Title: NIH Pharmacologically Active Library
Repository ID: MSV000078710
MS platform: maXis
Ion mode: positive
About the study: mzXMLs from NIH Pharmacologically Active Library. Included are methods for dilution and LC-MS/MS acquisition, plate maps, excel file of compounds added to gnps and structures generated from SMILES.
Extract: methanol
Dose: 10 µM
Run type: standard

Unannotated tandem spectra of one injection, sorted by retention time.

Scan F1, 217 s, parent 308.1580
263.9194 (35); 218.8772 (30); 215.1564 (40); 208.0457 (30); 198.9349 (42); 185.0105 (16); 184.0442 (100); 183.0555 (36); 182.0464 (30); 179.0064 (29); 160.9895 (35); 157.0515 (28); 156.8918 (24); 127.0017 (21); 121.0723 (27); 120.0495 (33); 116.1025 (34); 93.0515 (28)

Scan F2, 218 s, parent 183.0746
183.0770 (22); 174.9893 (26); 168.8876 (25); 153.0315 (7); 146.9764 (37); 138.9499 (19); 120.9562 (35); 118.9275 (33); 116.9748 (26); 115.0517 (29); 98.9839 (100); 97.9705 (20)

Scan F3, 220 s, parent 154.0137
154.0157 (100); 126.0100 (36); 103.0286 (49); 98.9978 (38)

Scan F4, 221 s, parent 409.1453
335.0935 (41); 334.0885 (39); 308.0709 (61); 262.0443 (49); 248.0433 (61); 220.0520 (100); 209.1958 (41); 208.0538 (87); 207.0365 (41); 206.0696 (49); 206.0318 (58); 203.0946 (41); 178.0397 (93); 176.0372 (47); 175.0343 (55); 165.0032 (56); 137.0141 (94); 71.9904 (41)

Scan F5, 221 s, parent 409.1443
341.2302 (35); 260.0466 (50); 250.0602 (42); 244.0647 (44); 240.1051 (34); 238.0601 (65); 222.0495 (32); 221.0535 (36); 220.0524 (100); 208.0641 (52); 206.0355 (64); 197.0894 (39); 178.0398 (50); 170.0567 (51); 165.0327 (38); 149.0142 (49); 143.0721 (33); 137.0147 (81)

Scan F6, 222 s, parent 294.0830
276.1350 (43); 249.1011 (44); 245.0433 (43); 220.0462 (42); 217.9479 (49); 208.1148 (40); 202.1144 (100); 198.9828 (66); 173.0937 (46); 173.0440 (55); 152.9529 (38); 151.0291 (45); 149.0179 (53); 148.1129 (39); 143.0935 (50); 128.1123 (50); 116.0575 (44); 99.0434 (42)

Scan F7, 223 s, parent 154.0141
154.0171 (40); 151.0388 (16); 137.9008 (19); 126.0104 (47); 125.0043 (23); 119.0451 (17); 108.0791 (14); 100.9954 (33); 99.0492 (7); 98.9984 (100); 96.8577 (2); 90.0275 (21); 74.0791 (13); 72.0410 (10); 51.0801 (15)

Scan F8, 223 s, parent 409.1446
303.0796 (28); 294.0912 (27); 240.0614 (29); 238.0609 (47); 234.0522 (28); 222.0452 (38); 220.0491 (81); 208.0624 (42); 208.0325 (24); 206.0354 (100); 203.0833 (29); 178.0417 (24); 170.0579 (92); 167.0044 (27); 165.0109 (35); 149.0166 (26); 143.0683 (57); 142.0648 (25)

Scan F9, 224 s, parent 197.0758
175.9782 (40); 175.0000 (34); 174.9763 (40); 156.9646 (51); 138.9519 (80); 123.0360 (23); 120.9530 (100)

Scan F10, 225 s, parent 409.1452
334.0826 (32); 294.0917 (38); 260.0468 (20); 248.0481 (29); 238.0606 (58); 232.0529 (24); 221.0550 (19); 220.0511 (100); 209.0762 (19); 208.0607 (23); 208.0367 (30); 206.0350 (47); 178.0382 (20); 170.0585 (39); 165.0095 (33); 149.0147 (29); 142.0642 (20); 115.0518 (21)

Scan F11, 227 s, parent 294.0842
223.0400 (23); 220.0529 (34); 213.0827 (27); 184.0773 (24); 170.0655 (29); 157.0876 (24); 156.0841 (29); 151.0159 (60); 150.0214 (33); 149.0444 (24); 149.0137 (100); 144.0473 (23); 141.0578 (23); 128.0411 (44); 117.0674 (26); 116.1089 (26); 116.0578 (25); 115.0509 (24)

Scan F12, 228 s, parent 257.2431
240.1740 (27); 240.1229 (100); 217.8037 (24); 209.1237 (33); 194.1023 (24); 184.1046 (24); 172.0712 (26); 171.0648 (26); 153.9440 (28); 147.0947 (32); 146.0723 (32); 134.0689 (28); 128.0694 (25); 121.0718 (24); 114.0166 (30); 108.0695 (28); 102.9881 (25); 67.8957 (28)

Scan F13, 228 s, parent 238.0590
178.0461 (18); 170.0573 (25); 168.0172 (15); 165.0094 (23); 155.0292 (15); 143.0724 (66); 142.0656 (100); 140.0500 (28); 139.0104 (30); 137.0133 (24); 129.1462 (14); 128.0637 (22); 126.0503 (16); 116.0628 (15); 115.0534 (66); 102.0469 (38); 101.0361 (17); 60.0215 (16)

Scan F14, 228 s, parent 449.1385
424.9090 (46); 337.0639 (68); 336.0766 (100); 335.0883 (34); 334.0867 (77); 288.0419 (46); 259.1108 (37); 249.9279 (37); 249.1387 (36); 241.9994 (34); 234.0403 (33); 232.0470 (34); 230.0955 (46); 217.1435 (45); 202.0861 (38); 200.0821 (38); 199.1120 (44); 116.1111 (38)

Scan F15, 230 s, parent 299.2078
299.2117 (100); 255.1862 (33); 254.1852 (24); 242.1355 (26); 226.1512 (26); 213.1410 (21); 212.1472 (44); 212.1076 (20); 198.1244 (44); 185.9294 (22); 185.1153 (64); 184.1129 (48); 183.9103 (23); 171.0623 (19); 169.0855 (22); 163.8355 (26); 154.0675 (19); 71.0779 (21)

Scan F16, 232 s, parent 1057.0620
945.0109 (35); 943.9788 (100); 892.6232 (43); 849.6707 (34); 825.6550 (30); 821.6278 (30); 736.0452 (31); 712.7534 (28); 595.1186 (32); 574.6995 (29); 525.7815 (28); 514.7676 (39); 512.7870 (31); 467.8139 (31); 431.1388 (29); 273.1297 (31); 136.0760 (89); 107.9653 (39)

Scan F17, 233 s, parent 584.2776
489.1727 (54); 476.4766 (64); 451.5005 (49); 449.3293 (41); 402.2032 (41); 295.1626 (86); 294.9467 (48); 271.1674 (73); 270.2165 (46); 270.1549 (100); 260.1272 (46); 253.9081 (42); 253.1333 (72); 225.1533 (57); 210.0961 (63); 206.0923 (41); 169.0739 (48); 165.0810 (46)

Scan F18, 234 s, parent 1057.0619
945.0439 (53); 944.1120 (46); 944.0222 (30); 943.9734 (66); 904.4247 (29); 787.4066 (36); 767.2077 (37); 747.2712 (34); 683.7698 (35); 590.7665 (27); 483.8300 (36); 432.8433 (40); 398.6744 (29); 341.1835 (32); 209.8496 (50); 198.1272 (33); 163.8660 (41); 136.0760 (100)

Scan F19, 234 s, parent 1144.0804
1025.3164 (7); 945.0479 (8); 944.0091 (18); 883.5423 (7); 757.1902 (10); 756.3634 (9); 638.9620 (7); 591.4004 (9); 581.1689 (9); 366.8436 (7); 241.1052 (8); 225.7592 (7); 224.0916 (8); 223.0919 (100); 222.9776 (7); 181.0494 (9); 131.8495 (11); 121.9587 (8)

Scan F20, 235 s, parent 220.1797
212.7749 (36); 185.2110 (24); 184.2050 (100); 184.1209 (36); 183.0718 (30); 178.0571 (45); 156.0603 (34); 116.9749 (29); 114.1293 (40); 103.0589 (24); 96.9528 (27)

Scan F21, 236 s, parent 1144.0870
970.7487 (18); 945.0052 (14); 943.9968 (29); 941.0023 (14); 913.9197 (14); 810.9661 (17); 541.1778 (19); 524.8468 (19); 438.0603 (16); 330.2398 (20); 246.1506 (16); 224.1080 (17); 224.0877 (25); 223.0947 (100); 173.1696 (19); 113.0474 (14); 107.9716 (14); 107.1418 (21)

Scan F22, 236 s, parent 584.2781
538.2807 (34); 410.7993 (28); 401.8484 (25); 362.1773 (33); 334.8640 (27); 322.1605 (27); 298.1346 (26); 287.0597 (31); 279.1363 (31); 271.1649 (42); 270.1620 (100); 253.1336 (48); 251.0178 (25); 238.1076 (30); 225.1283 (49); 195.1190 (32); 114.0145 (31); 92.0368 (32)

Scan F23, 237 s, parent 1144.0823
944.9929 (10); 943.9990 (21); 938.6469 (11); 922.8831 (9); 898.4850 (9); 874.4139 (10); 846.2460 (10); 806.3077 (10); 225.0541 (10); 224.0951 (12); 223.1442 (14); 223.0936 (100); 212.7691 (16); 177.0572 (9); 173.2115 (14); 169.8669 (13); 150.1400 (12); 146.0610 (10)

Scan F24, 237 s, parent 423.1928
391.1949 (11); 275.0874 (10); 249.0005 (9); 241.0929 (13); 236.8163 (12); 225.1004 (11); 224.0931 (12); 223.0951 (100); 217.9272 (12); 213.8592 (10); 207.1281 (10); 201.0235 (10); 166.9919 (13); 163.2043 (10); 163.0239 (12); 149.0907 (11); 136.0165 (10); 115.9181 (13)

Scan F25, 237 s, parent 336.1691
284.1668 (23); 278.0964 (28); 239.0606 (33); 224.0936 (26); 223.0899 (100); 221.1743 (34); 210.1237 (46); 202.1058 (22); 198.1722 (20); 192.1193 (19); 188.8585 (25); 154.0626 (14); 150.0985 (28); 133.0591 (21); 126.1553 (35); 125.0978 (28); 124.1224 (33); 123.1155 (36)

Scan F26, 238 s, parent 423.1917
323.2490 (17); 296.2094 (19); 288.0416 (15); 284.1833 (23); 262.0311 (20); 250.9072 (15); 239.8920 (20); 225.0987 (26); 223.0908 (100); 207.1079 (23); 206.0380 (17); 194.9128 (31); 190.0912 (21); 186.0813 (35); 164.1107 (21); 142.0784 (20); 107.0881 (22); 106.0628 (22)

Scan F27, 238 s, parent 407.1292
319.0509 (19); 318.0518 (12); 291.8544 (11); 288.0226 (37); 286.0655 (12); 286.0270 (100); 282.0782 (11); 263.0115 (12); 260.0250 (20); 259.0529 (11); 258.0294 (33); 238.0867 (11); 232.0360 (10); 230.0378 (24); 186.2171 (12); 172.0424 (13); 142.0614 (13); 134.9761 (11)

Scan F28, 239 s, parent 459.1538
364.9132 (20); 362.1921 (21); 347.0985 (27); 334.9401 (28); 303.0621 (23); 280.1046 (22); 279.2192 (25); 266.0350 (21); 259.0521 (43); 256.9205 (20); 224.1026 (22); 223.0933 (100); 222.1164 (24); 217.0377 (21); 186.1329 (22); 157.0065 (23); 144.9325 (21); 138.0972 (26)

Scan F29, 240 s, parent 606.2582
606.2593 (38); 457.0708 (30); 424.8389 (36); 423.1667 (39); 394.8485 (28); 362.9843 (34); 356.9686 (32); 339.1608 (30); 339.1351 (32); 338.1075 (30); 337.1151 (100); 298.1985 (48); 292.1458 (47); 286.1665 (37); 285.0771 (35); 270.2820 (48); 244.8531 (37); 199.0641 (32)

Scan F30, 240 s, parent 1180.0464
946.5525 (26); 944.0247 (25); 943.9674 (30); 921.5950 (23); 823.0836 (22); 821.0634 (27); 807.5964 (32); 800.1699 (25); 791.0132 (21); 715.7431 (22); 538.7538 (21); 475.1395 (23); 404.8942 (23); 260.0562 (39); 259.0535 (100); 257.1121 (25); 236.0632 (22); 79.0597 (26)

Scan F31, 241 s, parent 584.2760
584.2766 (60); 438.5018 (42); 297.1200 (44); 271.1521 (39); 271.1400 (41); 270.1603 (100); 269.0172 (40); 253.1286 (89); 240.9229 (37); 234.9026 (37); 216.1172 (44); 210.0880 (37); 195.1047 (38); 194.0968 (48); 171.0388 (38); 150.9532 (38); 117.0545 (46); 63.9688 (38)

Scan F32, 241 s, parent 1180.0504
945.7458 (26); 944.9849 (41); 943.9876 (53); 919.9163 (24); 884.1698 (32); 767.5939 (26); 678.7255 (24); 656.6572 (33); 614.4826 (31); 433.1416 (28); 342.2469 (33); 263.1149 (25); 261.1074 (54); 260.0579 (47); 259.1324 (28); 259.0991 (34); 259.0570 (100); 105.0037 (33)

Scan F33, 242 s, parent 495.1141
434.1903 (21); 432.2473 (12); 429.3926 (10); 424.9908 (16); 370.8996 (18); 365.8798 (10); 336.9833 (7); 334.0412 (18); 330.9091 (11); 315.0179 (18); 292.0587 (9); 291.0696 (10); 260.0591 (26); 259.0576 (100); 256.0855 (15); 171.9851 (4); 140.0149 (18); 89.0857 (13)

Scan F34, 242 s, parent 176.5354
174.9658 (31); 159.0909 (38); 132.0622 (100); 120.9541 (49); 117.9737 (52); 106.0690 (53); 102.9861 (40); 79.9934 (51); 61.0809 (11)

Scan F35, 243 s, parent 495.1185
431.9949 (11); 375.3478 (12); 359.2512 (12); 340.3201 (16); 261.0591 (11); 260.0645 (27); 259.1299 (12); 259.1082 (17); 259.0549 (100); 258.1792 (11); 257.0515 (12); 244.2959 (16); 206.0895 (13); 184.0533 (10); 159.0859 (10); 96.0884 (12); 69.8964 (15); 52.9056 (11)

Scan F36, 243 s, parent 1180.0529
1177.9973 (10); 963.5184 (9); 944.9805 (12); 944.1305 (8); 943.9767 (29); 922.9310 (9); 836.0972 (10); 817.9922 (11); 743.5272 (9); 261.0720 (9); 260.8694 (10); 260.0617 (23); 259.0558 (100); 234.9148 (9); 205.0479 (9); 184.1343 (10); 158.9629 (9); 71.9464 (9)

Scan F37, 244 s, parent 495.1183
483.2874 (33); 422.8270 (29); 334.0811 (37); 325.8739 (33); 291.0520 (55); 283.9051 (29); 278.0697 (30); 275.8306 (31); 273.1595 (27); 263.0568 (30); 260.0663 (29); 259.0534 (100); 251.0776 (26); 220.9375 (30); 198.1945 (30); 186.0379 (38); 179.9824 (28); 179.0357 (28)

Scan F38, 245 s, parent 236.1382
220.1481 (20); 216.9438 (21); 204.8653 (21); 198.9320 (15); 156.9690 (16); 142.1189 (100); 138.9569 (15); 138.0474 (50); 136.0509 (59); 127.9432 (22); 125.1177 (18); 124.1116 (27); 123.1132 (18); 107.1004 (16); 107.0798 (37); 104.9567 (18); 61.9662 (26); 58.0320 (17)

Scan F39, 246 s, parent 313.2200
260.0629 (82); 258.8926 (57); 236.9140 (66); 228.1188 (64); 226.1642 (70); 213.1448 (76); 212.1386 (100); 212.1014 (60); 199.1275 (94); 198.1278 (57); 186.1132 (59); 186.0894 (57); 185.1169 (90); 171.0986 (60); 160.0789 (55); 126.0054 (61); 120.0865 (72); 84.0781 (62)

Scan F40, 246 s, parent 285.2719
250.1762 (57); 226.1138 (41); 224.1500 (49); 223.1350 (46); 212.0987 (43); 210.1280 (40); 209.1206 (51); 197.1012 (53); 196.1151 (40); 185.1430 (47); 184.1072 (100); 170.0977 (58); 160.9060 (41); 159.9757 (48); 122.0334 (38); 109.8743 (38); 102.0891 (44); 101.0260 (56)

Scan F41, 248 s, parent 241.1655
241.1666 (100); 210.1291 (41); 197.1140 (33); 184.0956 (37); 182.0790 (29); 181.9662 (32); 180.9768 (41); 168.0670 (32); 158.0980 (46); 157.0786 (30); 147.0897 (30); 145.0737 (45); 138.9638 (34); 133.0736 (35); 131.0744 (70); 129.9206 (40); 105.0687 (39); 79.0596 (46)

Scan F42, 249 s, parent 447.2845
447.2897 (100); 445.2959 (16); 414.8343 (17); 384.2961 (17); 371.0522 (12); 361.1469 (14); 350.8721 (12); 347.9292 (17); 316.8215 (13); 277.1440 (13); 251.0898 (15); 250.9258 (13); 248.9748 (15); 229.8685 (16); 227.1426 (17); 224.9043 (19); 211.1693 (22); 135.0892 (13)

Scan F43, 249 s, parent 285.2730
241.0368 (40); 236.9781 (39); 228.1396 (26); 211.9913 (30); 211.1141 (28); 201.0457 (29); 187.1387 (29); 187.0979 (35); 186.7795 (35); 185.1272 (47); 185.1022 (33); 184.1106 (100); 166.0771 (28); 165.0646 (28); 161.1054 (47); 135.1286 (43); 118.8854 (49); 114.0844 (28)

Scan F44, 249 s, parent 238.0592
198.1186 (31); 194.9377 (28); 180.0409 (58); 158.0380 (32); 143.0739 (39); 139.0072 (37); 137.0138 (100); 131.0780 (37); 130.0228 (34); 122.9585 (29); 116.0549 (28); 115.0602 (30); 102.9597 (33); 102.0442 (88); 99.0055 (45); 97.9921 (31); 96.9036 (41); 87.8929 (29)

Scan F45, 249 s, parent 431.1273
431.1292 (100); 429.3961 (26); 397.8596 (28); 331.8906 (25); 327.9499 (24); 324.8394 (31); 319.1389 (33); 313.2077 (23); 297.1313 (26); 241.1450 (38); 213.1434 (26); 209.9964 (23); 208.0454 (47); 199.0863 (33); 193.0000 (25); 163.0973 (24); 132.9303 (24); 63.0534 (24)

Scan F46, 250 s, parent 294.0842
227.0287 (31); 222.0491 (50); 221.0504 (38); 220.0495 (91); 216.0913 (33); 178.9742 (28); 170.0638 (28); 168.9648 (28); 164.0238 (28); 154.0697 (28); 152.0162 (29); 149.0124 (100); 148.9665 (28); 142.0792 (29); 139.0178 (28); 123.0005 (31); 95.0492 (35); 62.8955 (29)

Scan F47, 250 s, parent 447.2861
447.2902 (100); 400.8308 (27); 352.2643 (18); 331.2092 (21); 326.0675 (25); 317.8782 (27); 314.1383 (23); 290.9028 (24); 286.0719 (20); 283.3214 (24); 243.0776 (20); 233.1028 (19); 231.2437 (20); 210.1407 (24); 152.0383 (21); 102.0890 (24); 97.9626 (18); 84.8647 (20)

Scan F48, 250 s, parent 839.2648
434.1332 (4); 433.1295 (32); 432.1338 (20); 431.1318 (100)

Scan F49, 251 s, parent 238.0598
206.0384 (19); 178.0399 (37); 170.0615 (19); 167.0037 (28); 165.0084 (63); 164.0314 (19); 155.0198 (19); 143.0715 (100); 142.0640 (66); 139.0123 (36); 138.0196 (16); 137.0154 (75); 128.0638 (46); 127.0471 (19); 126.0463 (21); 115.0533 (65); 102.0457 (40); 101.0360 (23)

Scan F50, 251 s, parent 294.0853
222.0497 (9); 221.0582 (7); 220.0502 (42); 186.0838 (8); 185.0790 (17); 184.0722 (14); 176.0243 (8); 164.0222 (12); 156.0778 (14); 151.0114 (28); 150.0165 (17); 149.0145 (100); 142.0403 (8); 140.0485 (10); 128.0514 (14); 127.0530 (7); 116.0618 (10); 115.0507 (17)

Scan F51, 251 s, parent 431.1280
428.3077 (69); 389.9824 (62); 385.1080 (67); 375.2006 (82); 359.1110 (67); 319.1255 (71); 313.2040 (71); 303.8591 (71); 297.1465 (56); 254.1171 (77); 241.1480 (62); 226.1358 (56); 209.0657 (59); 208.0626 (100); 202.0940 (84); 195.9365 (90); 148.0496 (85); 113.0577 (95)

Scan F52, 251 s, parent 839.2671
434.1328 (6); 433.1307 (38); 432.1362 (26); 431.1330 (100); 319.1266 (2)

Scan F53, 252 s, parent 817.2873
379.1180 (18); 378.1265 (13); 377.1226 (38); 334.0815 (21); 320.0689 (19); 296.0869 (19); 295.0907 (19); 294.0888 (49); 250.0427 (9); 248.0520 (9); 240.0593 (40); 239.0673 (12); 238.0616 (100); 222.0471 (10); 220.0520 (13); 208.0587 (25); 208.0360 (14); 206.0356 (24)

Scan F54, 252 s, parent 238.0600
178.0411 (53); 170.0585 (54); 166.0142 (20); 165.0083 (49); 144.0754 (36); 143.0721 (100); 142.0661 (77); 139.0139 (23); 137.0148 (80); 132.9327 (22); 128.0626 (43); 116.9296 (20); 116.0579 (34); 115.0741 (24); 115.0523 (43); 102.0462 (69); 101.0374 (50); 54.9991 (22)

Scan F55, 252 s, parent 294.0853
222.0493 (25); 221.0517 (29); 220.0498 (43); 192.0170 (29); 185.0827 (40); 184.0748 (25); 177.0105 (24); 176.9953 (19); 170.0582 (23); 167.1049 (19); 165.0299 (19); 156.0452 (26); 151.0302 (39); 151.0123 (61); 149.0134 (100); 116.0564 (42); 115.0541 (21); 99.0036 (21)

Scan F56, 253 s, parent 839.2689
435.1260 (2); 434.1321 (8); 433.1312 (39); 432.1366 (22); 431.1329 (100)

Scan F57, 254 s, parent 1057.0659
950.5450 (43); 944.9885 (47); 943.9842 (100); 911.0817 (38); 854.4937 (44); 839.7446 (36); 811.5385 (36); 797.8466 (44); 726.9696 (36); 654.8734 (42); 448.9374 (43); 349.1562 (35); 343.1866 (42); 241.1146 (38); 193.0861 (51); 137.0747 (45); 136.0734 (48); 68.9660 (60)

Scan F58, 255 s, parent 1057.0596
946.7743 (38); 944.9780 (36); 944.0402 (45); 943.9820 (100); 862.8863 (31); 810.3365 (47); 757.6066 (39); 717.1176 (40); 581.0922 (31); 579.3662 (30); 548.6859 (39); 448.1236 (31); 295.0152 (36); 279.1395 (32); 243.9476 (54); 150.9996 (31); 147.0103 (50); 136.0694 (90)

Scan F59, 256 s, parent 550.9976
527.9015 (96); 523.9714 (68); 507.0298 (60); 496.9558 (60); 476.9678 (81); 404.9583 (60); 372.8724 (70); 362.9237 (68); 352.8926 (57); 294.2089 (66); 291.9838 (62); 258.9665 (72); 250.9483 (62); 229.9233 (79); 209.9996 (79); 206.0752 (66); 178.9345 (100); 174.0008 (92)

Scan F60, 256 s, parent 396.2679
396.2735 (100); 380.2401 (8); 366.2269 (6); 362.2289 (7); 339.2290 (4); 338.2303 (10); 198.0490 (6); 196.0661 (5); 195.0650 (28); 185.2073 (8); 184.2055 (42); 169.0857 (9); 167.0695 (4); 155.0662 (5); 154.0611 (35); 152.0449 (6); 139.0382 (5); 138.0685 (5)

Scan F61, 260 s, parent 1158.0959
1061.1367 (18); 993.7753 (12); 852.4235 (12); 804.7371 (14); 746.8091 (12); 684.9728 (12); 684.6811 (11); 615.0551 (13); 570.2852 (11); 386.9703 (12); 288.1503 (14); 279.1595 (18); 239.0887 (14); 238.1096 (13); 237.1063 (100); 207.0593 (12); 195.0380 (14); 107.9633 (17)

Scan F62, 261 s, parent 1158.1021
944.0052 (8); 899.6912 (7); 834.8267 (7); 814.6550 (6); 742.0200 (6); 726.9379 (7); 628.7801 (7); 279.8918 (6); 238.1123 (21); 237.1090 (100); 224.1713 (7); 205.8840 (7); 191.8905 (6); 189.9269 (7); 172.7849 (8); 164.9253 (7); 118.8987 (6); 109.9433 (7)

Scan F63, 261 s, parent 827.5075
814.9163 (16); 718.1208 (18); 678.1766 (27); 647.7167 (17); 637.5004 (17); 614.6608 (20); 581.8512 (20); 574.7433 (21); 547.7451 (18); 528.7439 (25); 467.8533 (34); 414.8395 (17); 407.8961 (20); 403.8341 (17); 397.2835 (20); 396.2717 (100); 380.2422 (23); 338.0038 (25)

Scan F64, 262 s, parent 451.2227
448.3183 (18); 418.8668 (21); 416.8487 (20); 378.8578 (16); 266.1649 (18); 259.0821 (15); 252.9263 (15); 239.1131 (19); 238.1154 (38); 237.1061 (100); 236.9941 (21); 236.1675 (17); 224.7945 (21); 203.0210 (21); 183.8969 (15); 159.1162 (23); 156.9269 (15); 145.0430 (23)

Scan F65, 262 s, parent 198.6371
197.1286 (39); 185.0726 (40); 184.2105 (41); 174.9727 (40); 173.1069 (53); 159.0333 (50); 157.9608 (51); 156.9768 (34); 138.9566 (100); 138.0670 (38); 130.0117 (46); 124.0550 (76); 123.0462 (93); 121.9523 (27); 120.9474 (41); 115.9932 (38); 101.9506 (36); 98.9741 (19)

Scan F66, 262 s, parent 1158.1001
1024.4385 (18); 943.9908 (12); 943.9297 (10); 936.7946 (10); 873.8438 (14); 823.9300 (12); 788.8605 (11); 509.8309 (12); 261.1044 (11); 255.1152 (11); 241.1828 (13); 241.0777 (14); 238.1384 (14); 238.1094 (32); 237.1093 (100); 236.1645 (10); 192.7904 (17); 97.9668 (15)

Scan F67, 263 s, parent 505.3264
461.8113 (100); 448.3054 (88); 429.8180 (81); 428.8571 (58); 419.6900 (71); 417.8816 (75); 413.8105 (80); 386.9081 (86); 341.2538 (69); 321.1487 (64); 320.8884 (75); 294.0829 (54); 291.1548 (83); 274.9258 (58); 250.8855 (63); 218.9187 (58); 196.0318 (83); 186.9052 (73)

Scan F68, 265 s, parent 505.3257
505.3329 (100); 503.3977 (3); 487.3307 (3); 476.5295 (5); 465.3812 (4); 424.1423 (3); 405.3996 (5); 404.9829 (4); 314.1956 (4); 300.0418 (4); 281.0919 (4); 263.0192 (4); 250.1704 (3); 246.0040 (3); 205.0994 (3); 155.0674 (3); 130.0912 (6); 129.8257 (4)

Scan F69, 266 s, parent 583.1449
542.0907 (27); 390.9748 (35); 355.0763 (28); 318.0764 (35); 309.0717 (60); 304.0715 (28); 303.0716 (100); 300.0517 (28); 281.0898 (30); 262.0012 (36); 255.0739 (26); 254.0386 (29); 250.1358 (32); 250.0540 (35); 235.0011 (28); 207.0968 (31); 189.0474 (31); 124.1048 (41)

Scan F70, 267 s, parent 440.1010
301.0313 (38); 281.0966 (79); 280.0073 (59); 263.0794 (90); 262.0051 (65); 244.9898 (49); 244.0312 (37); 243.9878 (100); 235.0813 (43); 234.0748 (47); 225.9779 (79); 218.0179 (57); 216.0768 (39); 207.0829 (42); 199.0314 (59); 190.0249 (35); 171.0568 (76); 123.0115 (39)

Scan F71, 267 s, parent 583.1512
318.0753 (21); 309.0679 (8); 304.7100 (8); 304.0776 (13); 303.0718 (100); 301.0762 (8); 282.0264 (8); 281.0899 (15); 274.0349 (9); 263.0786 (15); 261.9876 (10); 254.0640 (10); 254.0515 (9); 245.0017 (9); 240.9875 (9); 218.0055 (10); 171.0568 (8); 150.9065 (9)

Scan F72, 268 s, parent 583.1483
476.9152 (34); 444.0119 (38); 356.1077 (35); 355.0683 (39); 355.0230 (40); 342.8728 (34); 337.0560 (35); 319.0363 (46); 311.0628 (39); 309.0732 (91); 307.9952 (35); 305.0680 (36); 304.0850 (48); 303.0726 (100); 302.0544 (40); 296.0756 (33); 281.0846 (38); 228.0346 (42)

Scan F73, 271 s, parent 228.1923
212.9170 (40); 200.1088 (37); 194.0967 (51); 188.1096 (41); 172.0726 (61); 171.1012 (86); 159.1084 (72); 158.0934 (100); 157.0838 (38); 156.0759 (34); 144.0853 (43); 138.9664 (49); 133.9651 (40); 129.0646 (43); 109.0684 (68); 107.0857 (58); 105.9439 (47); 59.0034 (51)

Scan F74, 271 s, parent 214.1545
214.1571 (65); 198.1300 (29); 194.9128 (31); 189.0717 (51); 188.1096 (27); 173.1302 (34); 172.1146 (37); 171.1028 (100); 170.0924 (58); 164.8893 (31); 156.0834 (51); 144.0807 (34); 143.0719 (29); 126.8514 (29); 117.9304 (34); 110.9556 (47); 84.0599 (27); 77.9522 (33)
